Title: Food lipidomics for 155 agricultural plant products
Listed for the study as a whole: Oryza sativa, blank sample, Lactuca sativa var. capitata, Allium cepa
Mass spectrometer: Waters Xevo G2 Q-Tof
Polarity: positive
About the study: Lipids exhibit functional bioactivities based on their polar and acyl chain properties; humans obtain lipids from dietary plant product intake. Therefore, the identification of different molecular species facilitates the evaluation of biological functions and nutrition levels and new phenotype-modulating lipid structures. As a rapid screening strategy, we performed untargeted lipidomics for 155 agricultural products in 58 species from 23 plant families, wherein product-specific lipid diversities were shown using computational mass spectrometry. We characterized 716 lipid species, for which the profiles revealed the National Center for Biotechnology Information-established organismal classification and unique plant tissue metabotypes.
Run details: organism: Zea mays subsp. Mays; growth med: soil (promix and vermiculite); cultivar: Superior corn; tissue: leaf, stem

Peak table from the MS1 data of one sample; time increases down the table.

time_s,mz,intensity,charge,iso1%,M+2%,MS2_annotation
454,399.3452,2.2e3,-,-,-,
455,465.5053,8.5e3,1,23,-,
455,507.5477,6.5e3,1,34,10,
455,464.5176,6.3e3,-,-,-,
455,752.6727,3.8e3,1,37,-,
455,392.2889,2.6e3,-,-,-,
456,1012.8306,3.4e3,1,61,20,
456,392.2828,2.6e3,-,-,-,
457,790.6882,3.0e4,1,50,16,C49H88O6 [M+NH4]+
460,816.7036,4.1e4,1,61,19,
460,921.3018,3.0e3,1,50,-,
461,892.7344,1.8e5,1,62,20,TG 54:8; C57H94O6 [M+NH4]+
461,933.7638,8.6e3,1,77,-,
461,1038.8531,3.8e3,1,75,22,
462,966.8226,8.0e3,1,67,25,
464,740.6751,4.9e3,1,51,-,
464,778.6849,3.2e3,1,49,-,
464,782.6698,2.6e3,-,-,-,
467,846.7635,7.1e3,1,48,18,
467,1008.8312,3.8e3,-,-,-,
467,842.7199,6.8e4,1,58,19,C53H96NO6+
467,883.7500,4.9e3,1,77,-,
467,714.5031,2.6e3,-,-,-,
469,916.7930,1.1e4,1,60,-,C57H106NO7+
469,994.8529,8.2e3,1,73,28,
469,1108.8899,6.2e3,1,72,19,
470,766.6870,1.2e4,1,50,-,
470,716.6508,7.9e3,1,48,-,
470,149.9328,3.3e3,-,-,-,
470,1009.8344,2.5e3,1,74,-,
472,537.4425,1.1e5,1,37,8,
472,536.4360,1.0e5,-,-,-,
472,581.4342,2.4e4,1,44,10,
472,535.4283,2.0e4,-,-,-,
472,553.4383,1.2e4,1,35,10,
472,754.6888,7.7e3,-,-,-,
472,654.6185,4.1e3,1,48,20,
472,690.5040,4.0e3,-,-,-,
472,764.6332,2.5e3,1,76,-,
472,147.9328,2.5e3,-,-,-,
472,188.9582,2.3e3,-,-,-,
472,1181.7748,2.2e3,-,-,-,
473,792.7032,1.8e4,1,54,16,C49H94NO6+
475,868.7343,1.5e5,1,61,21,TG 52:6; C55H94O6 [M+NH4]+
475,642.6179,1.6e4,1,43,-,
475,909.7612,1.0e4,-,-,-,
475,873.6992,4.1e3,-,-,-,
477,894.7500,2.2e5,1,66,22,
477,935.7765,1.4e4,1,71,-,
477,899.7062,5.5e3,1,66,-,
481,818.7180,2.2e4,1,57,17,
481,780.7019,8.9e3,1,57,27,
483,706.6429,3.1e3,1,50,-,
485,844.7355,3.1e4,1,56,-,TG 50:4; C53H94O6 [M+NH4]+
485,995.8551,7.6e3,-,-,-,
485,994.8524,6.7e3,-,-,-,
485,750.6256,6.3e3,-,-,-,
485,882.7376,2.3e3,-,-,-,
487,766.6455,1.0e6,1,58,19,
487,857.5174,2.6e4,1,52,-,
487,855.5156,2.3e4,1,60,-,
487,771.6024,1.2e4,1,55,-,
487,787.5748,7.7e3,1,62,-,
489,1022.8841,3.7e3,-,-,-,
491,1136.9173,2.6e3,-,-,-,
492,870.7488,1.9e5,1,63,20,
492,911.7749,1.3e4,-,-,-,
492,875.7054,6.9e3,1,55,-,
492,891.6788,3.7e3,-,-,-,
492,694.6660,2.2e3,-,-,-,
494,896.7650,2.0e5,1,65,22,TG 54:6; C57H98O6 [M+NH4]+
494,937.7905,1.1e4,1,76,19,
496,794.7187,1.6e4,1,66,-,TG 46:1; C49H92O6 [M+NH4]+
496,901.7218,7.8e3,1,66,16,
496,944.8237,7.3e3,1,67,-,
496,917.6926,3.9e3,1,79,29,
496,910.7935,2.6e3,-,-,-,
499,966.8239,7.8e3,1,89,-,
499,744.6866,3.6e3,1,47,23,
500,780.6755,2.4e3,-,-,-,
501,820.7374,2.1e4,1,52,-,TG 48:2; C51H94O6 [M+NH4]+
503,782.7204,1.2e4,1,57,17,
503,922.7844,5.1e3,1,69,22,
505,682.6490,8.4e3,1,45,-,
505,392.2870,2.3e3,-,-,-,
507,808.7372,1.4e4,1,50,-,
507,1023.8930,4.0e3,-,-,-,
507,708.6646,2.8e3,-,-,-,
508,846.7540,4.4e4,1,66,23,TG 50:3; C53H96O6 [M+NH4]+
508,851.7160,3.3e3,-,-,-,
508,887.7773,2.7e3,1,73,-,
509,966.8266,1.0e4,1,66,24,
509,887.7858,3.8e3,1,51,-,
511,872.7682,1.8e5,1,61,21,
511,913.7973,1.0e4,1,67,-,
511,877.7258,9.0e3,1,70,21,
511,893.6977,4.6e3,-,-,-,
514,834.7517,7.7e3,1,70,-,
514,898.7820,6.6e4,1,65,25,TG 54:5; C57H100O6 [M+NH4]+
514,939.8095,4.4e3,1,77,-,
514,903.7377,3.8e3,1,77,-,
516,904.7349,2.8e3,-,-,-,
518,796.7351,1.9e4,1,48,13,TG 46:0; C49H94O6 [M+NH4]+
521,924.8001,6.6e3,1,51,26,
521,762.7104,6.1e3,1,68,18,
521,860.7645,3.0e3,1,54,21,
522,822.7507,2.1e4,1,59,19,TG 48:1; C51H96O6 [M+NH4]+
522,835.7616,2.8e3,-,-,-,
524,994.8552,6.4e3,1,61,51,
527,848.7673,5.9e4,1,61,19,TG 50:2; C53H98O6 [M+NH4]+
527,853.7238,4.2e3,-,-,-,
527,869.6924,3.0e3,1,57,21,
528,889.7912,4.1e3,1,85,18,
530,879.7440,3.3e3,-,-,-,
530,545.5070,3.2e3,1,43,-,
531,874.7831,6.0e4,1,59,23,C55H100O6 [M+NH4]+
531,810.7514,1.1e4,1,64,15,TG 47:0; C50H96O6 [M+NH4]+
532,915.8064,3.2e3,1,85,36,
535,836.7653,1.2e4,1,53,27,TG 49:1; C52H98O6 [M+NH4]+
535,994.8564,6.7e3,1,95,25,
536,905.7566,2.4e3,-,-,-,
539,900.7980,4.0e4,1,64,23,
539,941.8242,2.8e3,1,87,16,
541,926.8109,8.4e3,1,60,-,
541,170.1292,2.9e3,-,-,-,
541,862.7808,7.0e3,1,64,-,
541,704.6292,5.9e3,1,59,16,
544,950.8251,2.0e4,1,79,24,
544,824.7627,1.6e4,1,55,15,
545,888.8009,2.3e3,1,49,-,
547,964.8059,2.5e4,1,71,29,
548,1005.8430,2.4e3,-,-,-,
549,850.7807,2.3e4,1,63,23,
549,764.7841,3.0e3,1,57,-,
550,1022.8824,3.5e3,1,84,47,
553,790.7394,6.6e3,1,73,15,
555,876.7972,2.6e4,1,59,22,TG 52:2; C55H102O6 [M+NH4]+
555,838.7820,7.3e3,1,49,13,
558,851.7945,2.5e3,-,-,-,
559,902.8123,1.9e4,1,65,21,C57H108NO6+
561,692.6307,1.2e4,-,-,-,
561,545.5101,3.3e3,-,-,-,
564,810.7788,4.6e3,1,48,17,
564,864.7954,5.4e3,-,-,-,
565,1022.8828,4.9e3,1,65,29,
565,149.9317,2.3e3,-,-,-,
565,707.6493,3.1e3,-,-,-,
565,409.3821,2.7e3,-,-,-,
565,427.3773,2.7e3,-,-,-,
566,706.6459,5.2e3,-,-,-,
566,865.7997,3.6e3,-,-,-,
568,930.8359,2.3e3,1,31,-,
568,170.1298,3.6e3,1,15,-,
568,890.8153,2.5e3,-,-,-,
569,928.8271,7.8e3,1,72,-,
571,978.8590,1.2e4,1,73,31,
575,992.8382,2.0e4,1,78,28,
575,852.7961,6.8e3,1,56,16,
575,610.6466,6.3e3,1,48,15,
577,879.8166,6.2e3,1,44,8,
577,954.8521,2.5e3,1,82,24,
579,878.8120,1.1e4,-,-,-,
579,822.7502,2.3e3,-,-,-,
579,954.8391,2.2e3,1,93,-,
581,392.2862,2.5e3,-,-,-,
582,905.8377,4.6e3,1,38,15,
583,397.3830,2.9e3,-,-,-,
583,818.7733,6.7e3,1,74,21,
584,694.6464,1.2e4,1,43,15,C47H84NO2+
584,904.8285,8.3e3,1,55,25,
586,835.7218,3.0e3,-,-,-,
587,830.7718,8.7e4,1,66,22,
587,871.7987,7.8e3,1,59,-,
587,919.6383,5.5e3,1,51,92,
587,920.6368,3.0e3,-,-,-,
588,835.7327,3.4e3,-,-,-,
588,844.7933,2.3e3,1,71,29,
589,930.8410,3.1e3,1,70,-,
592,838.8219,2.4e3,-,-,-,
593,1051.9204,2.5e3,1,36,-,
593,545.5069,2.8e3,-,-,-,
594,228.1964,2.8e3,-,-,-,
594,1050.9161,2.9e3,-,-,-,
595,121.1236,2.6e3,-,-,-,
598,957.8658,2.5e3,-,-,-,
599,956.8591,3.4e3,-,-,-,
599,1008.8971,2.3e3,1,24,-,
600,1006.8925,7.3e3,1,84,-,
605,908.8205,3.0e4,1,66,23,
605,1020.8710,1.4e4,1,71,30,
605,949.8478,2.7e3,1,78,-,
605,880.8263,2.5e3,-,-,-,
609,982.8750,2.7e3,-,-,-,
610,638.6798,5.8e3,-,-,-,
610,149.9311,2.5e3,-,-,-,
610,906.8457,4.0e3,-,-,-,
611,419.3142,5.4e3,-,-,-,
611,639.6843,2.9e3,1,36,-,
611,392.2871,2.8e3,-,-,-,
612,906.8273,2.5e3,-,-,-,
617,899.8301,4.0e3,-,-,-,
617,947.6781,3.1e3,1,70,101,
617,864.7632,2.3e3,-,-,-,
618,858.8037,3.9e4,1,66,22,
619,900.8375,2.9e3,1,28,-,
625,427.3772,2.3e3,-,-,-,
626,910.8398,4.3e3,1,62,28,
626,1034.9107,5.6e3,-,-,-,
628,1035.9239,4.4e3,-,-,-,
628,1034.9221,6.4e3,1,83,-,
628,984.8941,2.5e3,1,83,28,
629,1060.0039,3.0e3,1,34,13,
629,1036.9307,2.2e3,1,22,-,
632,170.1271,2.6e3,-,-,-,
634,1048.9011,4.6e3,1,75,-,
635,427.3755,2.3e3,-,-,-,
636,190.9577,2.3e3,-,-,-,
637,908.8646,2.5e3,-,-,-,
641,934.8800,2.6e3,-,-,-,
643,666.7125,4.1e3,-,-,-,
644,666.7023,4.0e3,1,51,13,
646,922.8737,2.4e3,-,-,-,
649,886.8308,1.4e4,1,69,35,
651,913.8473,4.4e3,1,37,10,
652,912.8464,5.5e3,-,-,-,
654,170.1298,3.6e3,-,-,-,
665,427.3755,2.3e3,-,-,-,
665,936.8932,2.4e3,1,58,-,
670,121.1234,2.8e3,-,-,-,
671,392.2863,2.7e3,-,-,-,
678,419.3150,5.3e3,-,-,-,
681,228.1966,2.6e3,1,16,-,
683,914.8644,1.4e4,1,80,-,
685,916.8705,3.9e3,1,26,-,
686,392.2863,2.6e3,-,-,-,
687,427.3773,2.4e3,-,-,-,
691,147.9327,2.8e3,-,-,-,
692,149.9316,2.7e3,-,-,-,
694,241.2049,2.4e3,-,-,-,
698,228.1966,2.5e3,1,23,-,
700,419.3144,5.4e3,1,23,-,
701,427.3779,2.3e3,-,-,-,
708,427.3801,2.3e3,-,-,-,
714,392.2871,2.8e3,-,-,-,
719,147.9322,2.6e3,-,-,-,
720,392.2865,2.6e3,-,-,-,
729,392.2890,2.4e3,-,-,-,
732,392.2858,2.7e3,-,-,-,
735,149.0237,2.4e3,-,-,-,
736,228.1963,2.7e3,-,-,-,
744,228.1962,2.5e3,-,-,-,
745,427.3765,2.3e3,-,-,-,
758,190.9585,2.3e3,-,-,-,
760,170.1292,3.2e3,-,-,-,
804,146.9808,5.3e3,1,10,-,
808,144.9824,1.0e4,-,-,-,
